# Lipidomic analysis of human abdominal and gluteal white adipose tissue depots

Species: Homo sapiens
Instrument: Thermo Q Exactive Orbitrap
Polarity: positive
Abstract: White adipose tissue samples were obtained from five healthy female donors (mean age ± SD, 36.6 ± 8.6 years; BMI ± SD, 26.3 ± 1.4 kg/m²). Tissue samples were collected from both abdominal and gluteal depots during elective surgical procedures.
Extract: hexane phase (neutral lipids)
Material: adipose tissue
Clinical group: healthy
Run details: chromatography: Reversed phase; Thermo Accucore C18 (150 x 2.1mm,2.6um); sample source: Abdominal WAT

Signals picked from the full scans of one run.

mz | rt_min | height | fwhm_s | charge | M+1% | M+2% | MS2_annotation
886.8251 | 22.48 | 6.8e6 | 13 | 1 | 50 | - |
912.8358 | 22.48 | 5.0e6 | 13 | - | - | - |
631.5674 | 22.48 | 3.3e6 | 21 | 1 | 42 | - | C41H75O4+
909.7879 | 22.53 | 4.5e7 | 21 | - | - | - |
977.7781 | 22.53 | 2.8e6 | 13 | 1 | 68 | - |
926.7699 | 22.53 | 2.4e6 | 21 | - | - | - |
904.9284 | 22.61 | 1.9e7 | 18 | 1 | 55 | 18 |
904.7615 | 22.61 | 1.6e7 | 18 | 1 | 64 | - |
904.9096 | 22.61 | 1.2e7 | 18 | 1 | 59 | 18 |
904.7146 | 22.61 | 6.2e6 | 18 | 1 | 84 | - |
904.6889 | 22.61 | 3.2e6 | 16 | - | - | - |
904.8350 | 22.66 | 2.8e9 | 18 | 1 | 62 | 21 | TG 54:2, C57H106O6 [M+NH4]+
910.7907 | 22.66 | 2.6e7 | 21 | 1 | 32 | 9 |
605.5516 | 22.66 | 1.4e7 | 29 | 1 | 42 | 9 | C39H73O4+
603.5360 | 22.66 | 8.5e6 | 16 | 1 | 38 | - | C39H71O4+
925.7613 | 22.66 | 3.7e6 | 21 | - | - | - | C57H106KO6+
860.8092 | 22.70 | 1.3e7 | 13 | 1 | 61 | 16 |
887.8279 | 22.79 | 1.8e6 | 13 | - | - | - |
878.7041 | 22.83 | 5.2e6 | 13 | - | - | - |
878.8193 | 22.88 | 2.3e9 | 18 | 1 | 60 | 19 | TG 52:1, C55H104O6 [M+NH4]+
577.5201 | 22.88 | 1.1e7 | 18 | 1 | 43 | - | C37H69O4+
883.7729 | 22.92 | 4.3e7 | 24 | 1 | 59 | 19 | C55H104O6 [M+Na]+
834.7920 | 22.96 | 1.3e7 | 16 | 1 | 65 | - | C53H100O5 [M+NH4]+
899.7454 | 22.96 | 3.2e6 | 21 | 1 | 61 | 19 | C55H104KO6+
913.8397 | 22.96 | 3.1e6 | 13 | - | - | - |
951.7577 | 22.96 | 2.5e6 | 24 | 1 | 78 | 24 |
916.8314 | 23.01 | 5.8e6 | 18 | 1 | 75 | - | TG 55:3, C58H106O6 [M+NH4]+
912.8370 | 23.01 | 4.0e6 | 16 | 1 | 48 | - |
861.8138 | 23.05 | 4.0e6 | 13 | - | - | - |
862.8239 | 23.10 | 3.6e7 | 21 | 1 | 58 | 19 |
867.7804 | 23.10 | 1.9e6 | 31 | 1 | 59 | 14 |
852.8036 | 23.14 | 7.9e8 | 16 | 1 | 58 | 18 |
918.8488 | 23.14 | 1.5e8 | 18 | 1 | 64 | 22 | TG 55:2, C58H108O6 [M+NH4]+
857.7579 | 23.14 | 3.1e7 | 18 | 1 | 59 | 18 |
890.8166 | 23.14 | 2.4e7 | 18 | 1 | 59 | - | TG 53:2, C56H104O6 [M+NH4]+
579.5359 | 23.14 | 7.9e6 | 31 | 1 | 44 | 9 | C37H71O4+
551.5045 | 23.14 | 6.6e6 | 16 | 1 | 34 | 7 |
873.7314 | 23.14 | 2.5e6 | 16 | 1 | 54 | 24 |
888.8383 | 23.18 | 1.2e7 | 16 | 1 | 59 | - | C57H110NO5+
923.8045 | 23.18 | 6.7e6 | 18 | 1 | 62 | 18 |
808.7768 | 23.18 | 5.9e6 | 13 | 1 | 50 | - |
852.8709 | 23.18 | 3.0e6 | 21 | 1 | 65 | - |
925.7441 | 23.18 | 2.6e6 | 13 | 1 | 69 | - |
944.8643 | 23.23 | 1.5e7 | 29 | 1 | 72 | - | TG 57:3, C60H110O6 [M+NH4]+
563.5408 | 23.23 | 3.8e6 | 24 | 1 | 41 | - |
958.8806 | 23.27 | 2.3e8 | 16 | 1 | 66 | 24 | TG 58:3, C61H112O6 [M+NH4]+
866.8182 | 23.27 | 8.3e7 | 16 | 1 | 62 | 20 |
836.8087 | 23.27 | 6.8e7 | 13 | 1 | 61 | 18 | C53H102O5 [M+NH4]+
841.7637 | 23.27 | 6.0e6 | 16 | 1 | 53 | 17 |
871.7737 | 23.27 | 4.9e6 | 13 | 1 | 80 | 31 |
537.5250 | 23.27 | 3.0e6 | 26 | 1 | 33 | 7 |
819.7817 | 23.27 | 2.6e6 | 16 | 1 | 69 | 15 |
984.8961 | 23.31 | 4.5e7 | 13 | 1 | 69 | 27 | TG 60:4, C63H114O6 [M+NH4]+
963.8353 | 23.31 | 1.2e7 | 18 | 1 | 64 | 24 | C61H112NaO6+
989.8515 | 23.31 | 2.8e6 | 16 | 1 | 66 | 24 | C63H114O6 [M+Na]+
892.8343 | 23.36 | 3.1e8 | 16 | 1 | 62 | 20 | TG 53:1, C56H106O6 [M+NH4]+
897.7891 | 23.36 | 2.0e7 | 13 | 1 | 61 | 23 | C56H106O6 [M+Na]+
864.8015 | 23.36 | 1.9e7 | 13 | 1 | 62 | - | TG 51:1, C54H102O6 [M+NH4]+
970.8814 | 23.36 | 2.3e6 | 42 | 1 | 74 | - | TG 59:4, C62H112O6 [M+NH4]+
983.8833 | 23.36 | 2.2e6 | 39 | - | - | - |
901.8053 | 23.36 | 2.1e6 | 50 | - | - | - |
874.7875 | 23.40 | 6.9e6 | 287 | - | - | - |
848.7719 | 23.40 | 4.5e6 | 308 | - | - | - | TG 50:2, C53H98O6 [M+NH4]+
1010.9121 | 23.40 | 2.5e6 | 24 | 1 | 70 | 36 | TG 62:5, C65H116O6 [M+NH4]+
848.8096 | 23.45 | 1.8e6 | 16 | 1 | 52 | - |
940.8689 | 23.49 | 1.9e6 | 18 | 1 | 72 | - |
810.7921 | 23.53 | 1.9e7 | 16 | 1 | 59 | 18 |
815.7490 | 23.53 | 2.0e6 | 13 | 1 | 58 | - |
932.8664 | 23.58 | 9.4e8 | 18 | 1 | 65 | 22 | TG 56:2, C59H110O6 [M+NH4]+
937.8193 | 23.58 | 5.2e7 | 21 | 1 | 64 | 22 |
953.7941 | 23.58 | 4.7e6 | 21 | 1 | 72 | 29 |
1005.8091 | 23.58 | 4.4e6 | 21 | 1 | 61 | 23 |
633.5831 | 23.62 | 1.8e6 | 24 | 1 | 60 | - |
869.8308 | 23.67 | 1.9e6 | 13 | - | - | - |
603.5355 | 23.67 | 1.9e6 | 16 | 1 | 47 | - |
888.8403 | 23.71 | 1.6e7 | 13 | 1 | 62 | - |
972.8954 | 23.71 | 1.2e7 | 13 | 1 | 72 | 29 | TG 59:3, C62H114O6 [M+NH4]+
916.8717 | 23.71 | 2.9e6 | 13 | 1 | 45 | - |
914.8564 | 23.71 | 2.6e6 | 16 | 1 | 59 | - | C59H112NO5+
850.8246 | 23.75 | 2.0e6 | 16 | - | - | - |
906.8509 | 23.84 | 1.4e9 | 19 | 1 | 63 | 21 | TG 54:1, C57H108O6 [M+NH4]+
979.7916 | 23.84 | 5.5e6 | 19 | 1 | 62 | 25 |
911.8038 | 23.89 | 5.6e7 | 21 | 1 | 65 | 21 |
605.5514 | 23.89 | 9.2e6 | 16 | 1 | 45 | - | C39H73O4+
906.9263 | 23.89 | 5.4e6 | 16 | - | - | - |
607.5672 | 23.89 | 3.2e6 | 29 | 1 | 48 | 14 |
906.9708 | 23.89 | 3.2e6 | 16 | - | - | - |
862.8240 | 23.98 | 1.2e7 | 13 | 1 | 59 | - |
927.7774 | 23.98 | 5.1e6 | 24 | 1 | 58 | 23 | C57H108KO6+
946.8802 | 24.06 | 3.1e7 | 19 | 1 | 66 | 23 | TG 57:2, C60H112O6 [M+NH4]+
890.8553 | 24.06 | 2.5e7 | 16 | 1 | 63 | 18 |
895.8104 | 24.06 | 2.6e6 | 13 | 1 | 76 | 19 |
951.8360 | 24.06 | 2.2e6 | 29 | 1 | 77 | 25 |
591.5721 | 24.06 | 1.8e6 | 29 | 1 | 46 | - |
880.8348 | 24.15 | 4.2e8 | 16 | 1 | 60 | 19 | TG 52:0, C55H106O6 [M+NH4]+
986.9121 | 24.15 | 7.1e7 | 16 | 1 | 69 | 25 | TG 60:3, C63H116O6 [M+NH4]+
918.8477 | 24.15 | 5.6e6 | 24 | 1 | 62 | - | TG 55:2, C58H108O6 [M+NH4]+
579.5359 | 24.15 | 4.1e6 | 16 | 1 | 43 | 11 | C37H71O4+
953.7767 | 24.15 | 2.4e6 | 13 | 1 | 55 | 22 |
885.7891 | 24.20 | 3.6e7 | 16 | 1 | 61 | 20 | C55H106O6 [M+Na]+
